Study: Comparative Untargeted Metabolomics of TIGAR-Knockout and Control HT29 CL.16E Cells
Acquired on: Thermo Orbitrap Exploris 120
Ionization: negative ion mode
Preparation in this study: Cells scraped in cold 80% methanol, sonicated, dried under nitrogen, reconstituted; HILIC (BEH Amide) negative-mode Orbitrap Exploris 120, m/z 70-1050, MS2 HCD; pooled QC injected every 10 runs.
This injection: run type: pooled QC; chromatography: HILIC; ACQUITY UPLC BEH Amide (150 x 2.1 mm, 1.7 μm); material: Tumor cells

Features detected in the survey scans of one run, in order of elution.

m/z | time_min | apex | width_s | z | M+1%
382.550 | 5.54 | 1.2e5 | 4 | 2 | 28
281.550 | 5.54 | 1.1e5 | 4 | 2 | 30
305.551 | 5.55 | 5.9e5 | 3 | 1 | 5
338.049 | 5.55 | 5.3e5 | 3 | 1 | 17
295.548 | 5.55 | 3.0e5 | 3 | 2 | 26
236.957 | 5.55 | 1.9e5 | 3 | - | -
209.057 | 5.55 | 7.6e4 | 3 | - | -
197.895 | 5.55 | 5.6e5 | 3 | 1 | 13
261.073 | 5.55 | 4.9e5 | 3 | 1 | 10
194.901 | 5.55 | 2.4e5 | 3 | - | -
224.981 | 5.55 | 2.3e5 | 3 | - | -
198.893 | 5.55 | 1.7e5 | 2 | - | -
160.038 | 5.55 | 1.5e5 | 1 | - | -
300.049 | 5.56 | 3.0e5 | 3 | - | -
178.922 | 5.56 | 2.3e5 | 2 | - | -
384.033 | 5.56 | 1.1e5 | 2 | - | -
160.912 | 5.56 | 9.1e4 | 2 | - | -
393.108 | 5.56 | 4.8e5 | 3 | 1 | 14
252.486 | 5.56 | 2.1e5 | 4 | - | -
310.045 | 5.56 | 9.2e4 | 5 | - | -
336.955 | 5.56 | 9.1e4 | 3 | - | -
254.901 | 5.57 | 4.6e5 | 3 | - | -
398.053 | 5.57 | 2.2e5 | 3 | 2 | 30
252.943 | 5.57 | 2.0e5 | 3 | - | -
294.908 | 5.57 | 1.1e5 | 3 | - | -
214.942 | 5.57 | 1.1e5 | 3 | - | -
276.896 | 5.57 | 7.5e4 | 5 | - | -
370.924 | 5.57 | 6.9e4 | 4 | - | -
340.967 | 5.58 | 1.7e5 | 2 | - | -
290.063 | 5.58 | 1.3e5 | 3 | - | -
322.958 | 5.58 | 3.1e5 | 2 | - | -
263.034 | 5.58 | 1.5e5 | 2 | - | -
234.942 | 5.58 | 1.4e5 | 2 | - | -
210.992 | 5.59 | 4.9e5 | 3 | 1 | 7
229.047 | 5.59 | 4.9e5 | 3 | 1 | 9
237.902 | 5.59 | 1.7e5 | 8 | - | -
330.880 | 5.59 | 1.4e5 | 6 | - | -
247.057 | 5.59 | 3.3e5 | 3 | - | -
156.936 | 5.61 | 1.4e5 | 11 | - | -
356.999 | 5.61 | 3.8e5 | 3 | 1 | 10
294.928 | 5.61 | 7.9e4 | 5 | - | -
152.986 | 5.62 | 3.5e5 | 2 | - | -
232.902 | 5.62 | 3.2e5 | 8 | - | -
394.846 | 5.62 | 2.4e5 | 7 | 1 | 16
296.894 | 5.62 | 2.2e5 | 7 | - | -
260.939 | 5.62 | 2.0e5 | 7 | - | -
255.913 | 5.62 | 1.2e5 | 8 | - | -
322.045 | 5.62 | 9.9e4 | 4 | - | -
296.882 | 5.62 | 8.8e4 | 7 | - | -
376.835 | 5.62 | 8.2e4 | 6 | - | -
252.063 | 5.62 | 8.2e4 | 3 | - | -
293.990 | 5.62 | 3.3e5 | 2 | - | -
196.013 | 5.62 | 2.8e5 | 2 | - | -
316.869 | 5.62 | 2.3e5 | 7 | - | -
391.966 | 5.62 | 1.3e5 | 2 | - | -
228.063 | 5.62 | 9.6e4 | 3 | - | -
241.012 | 5.62 | 7.3e4 | 3 | - | -
338.916 | 5.63 | 1.7e5 | 8 | - | -
274.033 | 5.64 | 1.1e5 | 3 | - | -
161.022 | 5.64 | 9.1e4 | 3 | - | -
154.999 | 5.64 | 8.7e4 | 4 | - | -
275.100 | 5.64 | 8.6e4 | 3 | - | -
214.892 | 5.64 | 8.5e4 | 8 | - | -
197.895 | 5.64 | 4.1e5 | 2 | 1 | 16
194.901 | 5.64 | 2.0e5 | 3 | - | -
260.089 | 5.64 | 1.1e5 | 2 | - | -
317.028 | 5.64 | 9.0e4 | 3 | - | -
160.038 | 5.65 | 1.5e5 | 3 | - | -
320.056 | 5.65 | 5.2e5 | 3 | 1 | 9
254.078 | 5.65 | 4.1e5 | 3 | 1 | 11
319.072 | 5.65 | 2.7e5 | 3 | - | -
288.084 | 5.65 | 1.4e5 | 5 | - | -
340.056 | 5.65 | 1.0e5 | 4 | - | -
289.033 | 5.66 | 3.6e5 | 2 | - | -
262.050 | 5.66 | 2.9e5 | 3 | - | -
176.928 | 5.66 | 2.0e5 | 2 | - | -
359.064 | 5.66 | 1.8e5 | 3 | - | -
213.017 | 5.66 | 2.5e5 | 3 | - | -
376.054 | 5.66 | 1.6e5 | 4 | - | -
167.011 | 5.66 | 1.3e5 | 3 | - | -
294.070 | 5.66 | 9.0e4 | 3 | - | -
292.072 | 5.67 | 3.0e5 | 3 | - | -
338.049 | 5.67 | 2.2e5 | 3 | - | -
300.086 | 5.67 | 1.5e5 | 3 | - | -
241.072 | 5.67 | 1.4e5 | 3 | - | -
200.994 | 5.67 | 1.4e5 | 2 | - | -
376.119 | 5.67 | 1.3e5 | 3 | - | -
208.962 | 5.67 | 8.0e4 | 4 | - | -
316.117 | 5.67 | 7.9e4 | 3 | - | -
185.022 | 5.67 | 7.4e4 | 4 | - | -
175.025 | 5.68 | 5.8e5 | 2 | 1 | 7
192.988 | 5.68 | 4.9e5 | 4 | - | -
181.027 | 5.68 | 3.1e5 | 3 | - | -
352.082 | 5.68 | 1.6e5 | 3 | - | -
289.010 | 5.68 | 1.6e5 | 2 | - | -
182.059 | 5.68 | 1.6e5 | 4 | - | -
254.991 | 5.68 | 1.3e5 | 3 | - | -
207.004 | 5.68 | 9.1e4 | 3 | - | -
230.020 | 5.68 | 8.1e4 | 3 | - | -
219.004 | 5.68 | 7.4e4 | 2 | - | -
225.052 | 5.68 | 2.8e5 | 4 | 1 | 16
243.062 | 5.68 | 2.0e5 | 3 | - | -
304.981 | 5.68 | 1.6e5 | 4 | - | -
281.550 | 5.68 | 1.1e5 | 3 | - | -
275.034 | 5.68 | 6.9e4 | 4 | - | -
287.100 | 5.69 | 8.2e4 | 4 | - | -
266.020 | 5.69 | 4.6e5 | 5 | - | -
352.094 | 5.69 | 2.4e5 | 3 | - | -
325.987 | 5.69 | 7.4e4 | 4 | - | -
246.020 | 5.70 | 1.5e5 | 5 | - | -
248.010 | 5.70 | 1.5e5 | 4 | - | -
194.059 | 5.70 | 1.3e5 | 5 | - | -
319.044 | 5.71 | 3.3e5 | 6 | - | -
288.002 | 5.71 | 1.7e5 | 4 | - | -
284.042 | 5.71 | 8.3e4 | 3 | - | -
176.926 | 5.72 | 1.9e5 | 5 | - | -
296.894 | 5.72 | 1.1e5 | 5 | - | -
356.999 | 5.73 | 4.5e5 | 3 | - | -
314.905 | 5.73 | 3.1e5 | 12 | - | -
176.927 | 5.73 | 1.9e5 | 5 | - | -
160.038 | 5.73 | 1.4e5 | 2 | - | -
240.976 | 5.73 | 8.3e4 | 4 | - | -
358.947 | 5.73 | 8.2e4 | 3 | - | -
210.018 | 5.73 | 8.1e4 | 4 | - | -
245.007 | 5.74 | 1.6e5 | 3 | - | -
320.990 | 5.74 | 1.6e5 | 4 | - | -
232.902 | 5.74 | 1.3e5 | 12 | - | -
176.944 | 5.74 | 1.1e5 | 6 | - | -
252.952 | 5.74 | 7.7e4 | 8 | - | -
194.901 | 5.74 | 2.5e5 | 13 | - | -
268.902 | 5.74 | 8.8e4 | 9 | - | -
197.895 | 5.75 | 5.7e5 | 12 | - | -
307.115 | 5.75 | 3.7e5 | 6 | - | -
292.924 | 5.75 | 3.1e5 | 9 | - | -
254.901 | 5.75 | 1.5e5 | 7 | - | -
252.943 | 5.75 | 1.3e5 | 6 | - | -
394.846 | 5.76 | 4.1e5 | 12 | 1 | 11
179.885 | 5.76 | 2.6e5 | 10 | - | -
184.038 | 5.76 | 1.9e5 | 3 | - | -
354.837 | 5.76 | 1.5e5 | 10 | - | -
176.890 | 5.76 | 1.2e5 | 6 | - | -
174.089 | 5.76 | 8.3e4 | 5 | - | -
388.065 | 5.76 | 7.9e4 | 3 | - | -
196.038 | 5.76 | 7.1e4 | 3 | - | -
180.883 | 5.76 | 6.8e4 | 6 | - | -
258.039 | 5.76 | 4.3e5 | 4 | - | -
376.834 | 5.76 | 1.3e5 | 11 | - | -
205.035 | 5.76 | 1.1e5 | 6 | - | -
184.002 | 5.76 | 1.0e5 | 5 | - | -
276.030 | 5.77 | 9.2e4 | 23 | - | -
273.030 | 5.77 | 8.0e4 | 19 | - | -
347.038 | 5.77 | 7.1e4 | 6 | - | -
292.947 | 5.78 | 3.9e5 | 4 | - | -
174.989 | 5.78 | 2.2e5 | 3 | - | -
346.055 | 5.79 | 3.9e5 | 4 | - | -
272.884 | 5.79 | 2.0e5 | 4 | - | -
196.904 | 5.79 | 7.0e4 | 5 | - | -
160.976 | 5.80 | 1.6e5 | 4 | - | -
324.051 | 5.80 | 1.4e5 | 14 | - | -
353.029 | 5.81 | 2.7e5 | 14 | - | -
307.024 | 5.81 | 1.9e5 | 12 | - | -
252.005 | 5.81 | 1.3e5 | 4 | - | -
273.986 | 5.81 | 1.3e5 | 3 | - | -
331.044 | 5.81 | 8.4e4 | 10 | - | -
294.015 | 5.81 | 8.3e4 | 3 | - | -
325.035 | 5.82 | 2.2e5 | 14 | - | -
306.963 | 5.82 | 1.9e5 | 7 | - | -
198.893 | 5.82 | 1.7e5 | 10 | - | -
388.944 | 5.82 | 1.7e5 | 4 | - | -
224.981 | 5.82 | 1.0e5 | 7 | - | -
295.024 | 5.82 | 9.1e4 | 16 | - | -
155.979 | 5.82 | 8.4e4 | 10 | - | -
201.038 | 5.82 | 6.6e5 | 3 | 1 | 7
354.061 | 5.82 | 4.0e5 | 7 | - | -
333.059 | 5.82 | 3.2e5 | 3 | - | -
210.029 | 5.82 | 2.5e5 | 4 | - | -
281.004 | 5.82 | 2.1e5 | 4 | - | -
291.029 | 5.82 | 1.7e5 | 13 | - | -
318.877 | 5.82 | 1.1e5 | 7 | - | -
188.936 | 5.82 | 8.8e4 | 10 | - | -
291.963 | 5.82 | 8.7e4 | 4 | - | -
241.012 | 5.82 | 7.6e4 | 2 | - | -
221.012 | 5.83 | 4.4e5 | 3 | - | -
338.916 | 5.83 | 3.7e5 | 7 | 1 | 11
238.900 | 5.83 | 2.7e5 | 4 | - | -
211.001 | 5.83 | 2.1e5 | 5 | - | -
242.991 | 5.83 | 1.9e5 | 5 | - | -
278.913 | 5.83 | 1.5e5 | 5 | - | -
256.902 | 5.83 | 1.5e5 | 3 | - | -
190.952 | 5.83 | 1.3e5 | 3 | - | -
350.978 | 5.83 | 1.3e5 | 2 | - | -
244.044 | 5.83 | 1.2e5 | 3 | - | -
215.033 | 5.83 | 1.1e5 | 3 | - | -
196.951 | 5.83 | 1.1e5 | 10 | - | -
332.969 | 5.83 | 9.7e4 | 2 | - | -
215.947 | 5.83 | 9.7e4 | 3 | - | -
196.002 | 5.83 | 9.2e4 | 6 | - | -
380.944 | 5.83 | 9.2e4 | 2 | - | -
386.043 | 5.83 | 9.0e4 | 2 | - | -
311.935 | 5.83 | 8.4e4 | 3 | - | -
